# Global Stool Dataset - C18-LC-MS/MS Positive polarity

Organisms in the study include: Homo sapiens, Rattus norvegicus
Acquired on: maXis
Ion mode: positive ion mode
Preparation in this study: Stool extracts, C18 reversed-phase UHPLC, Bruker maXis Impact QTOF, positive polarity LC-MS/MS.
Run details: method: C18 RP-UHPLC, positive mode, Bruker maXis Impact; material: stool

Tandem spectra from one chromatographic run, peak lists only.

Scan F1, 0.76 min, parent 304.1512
246.0768 14
223.0548 57
206.0275 14
201.1229 23
187.0935 24
186.0894 100
185.0809 58
159.1109 33
159.0872 24
155.0434 17
145.0614 24
143.1173 32
141.1014 20
132.1008 24
127.0498 13
125.0665 13
110.0716 18
108.0679 14

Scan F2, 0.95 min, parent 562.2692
562.2663 10
350.1188 13
332.1068 9
229.1165 7
217.0793 23
215.1381 10
206.0994 8
205.0974 31
199.0694 9
189.0764 27
188.0699 100
187.0703 8
185.1638 22
171.0750 19
170.0583 7
147.0630 8
146.0601 19
116.0698 7

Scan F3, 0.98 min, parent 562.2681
429.2343 7
344.1462 8
332.1066 10
298.1396 6
245.0744 8
229.1541 6
217.0790 25
215.1004 8
213.1614 7
206.1003 9
205.0970 27
199.0706 7
189.0761 14
188.0697 100
185.1640 10
171.0767 8
159.0912 8
146.0588 33

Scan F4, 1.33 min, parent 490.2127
340.1566 19
274.0988 24
247.1272 69
245.0746 21
229.1553 19
217.0799 36
205.0783 19
201.1203 100
199.0716 20
197.1302 22
187.0714 19
173.0553 38
145.0591 27
143.1161 21
143.0819 27
132.1028 35
116.0689 22
110.0716 28

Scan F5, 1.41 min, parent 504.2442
357.1822 28
329.1733 28
292.1110 30
285.1344 32
258.1068 34
244.0928 100
229.1511 30
217.0800 33
213.0952 29
189.1230 31
187.0708 56
172.0682 29
171.0767 41
163.0361 32
159.0773 82
155.0813 39
143.1165 53
110.0697 32

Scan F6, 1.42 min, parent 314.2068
256.1302 15
238.0821 13
222.1264 16
217.1535 17
216.1224 16
215.1352 16
197.0170 13
189.1138 14
169.1328 100
165.1015 23
165.0722 21
159.0926 19
149.0617 13
142.0589 13
129.0748 20
120.0843 19
111.0556 17
100.0783 15

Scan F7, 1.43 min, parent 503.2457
330.1660 22
258.1081 22
247.1247 20
244.0916 79
243.1272 27
226.0771 32
225.1202 21
217.0809 20
213.0862 23
199.0729 19
198.0858 37
189.1219 40
187.0708 49
186.0832 34
173.0969 20
171.0726 32
159.0751 100
129.0687 30

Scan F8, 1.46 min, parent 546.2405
321.1448 29
245.0752 79
243.1330 48
229.1156 58
227.1025 57
226.1186 48
217.0818 38
203.1017 100
201.1229 36
199.1055 45
198.1229 40
186.0868 42
185.0921 34
183.1144 31
173.0904 55
171.1121 50
157.0959 47
143.1177 40

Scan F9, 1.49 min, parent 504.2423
358.1157 27
315.1350 26
272.1243 26
268.0913 21
266.1054 21
258.1071 28
244.0939 76
243.1277 29
210.0915 21
197.1017 29
190.1281 24
189.1224 31
187.0705 100
184.0761 24
173.0892 23
133.0603 21
130.0486 22
126.0544 29

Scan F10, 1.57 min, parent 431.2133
298.1386 28
270.1431 25
247.1290 24
217.1181 100
217.0790 61
215.1385 25
201.1261 32
199.0720 46
197.1309 26
187.1419 80
187.1062 38
173.1280 29
171.0761 62
169.1324 27
143.1211 34
132.1005 23
126.0550 25
116.0689 25

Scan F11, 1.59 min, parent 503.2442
315.1280 28
283.1274 28
260.1563 23
247.1304 19
245.0958 29
244.0904 100
243.1355 20
242.1565 21
217.0804 23
197.1272 27
197.1056 22
189.1215 27
187.1090 21
187.0697 50
171.0784 20
159.0723 38
141.0993 19
133.0583 19

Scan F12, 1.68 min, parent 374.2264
289.1165 20
261.1419 35
227.0628 21
212.0911 21
210.1600 39
201.1225 33
199.1787 70
181.0610 22
175.1074 30
173.1282 100
166.0873 17
157.1329 18
148.0618 30
139.0489 17
136.0738 24
132.1050 20
130.0514 24
116.0686 22
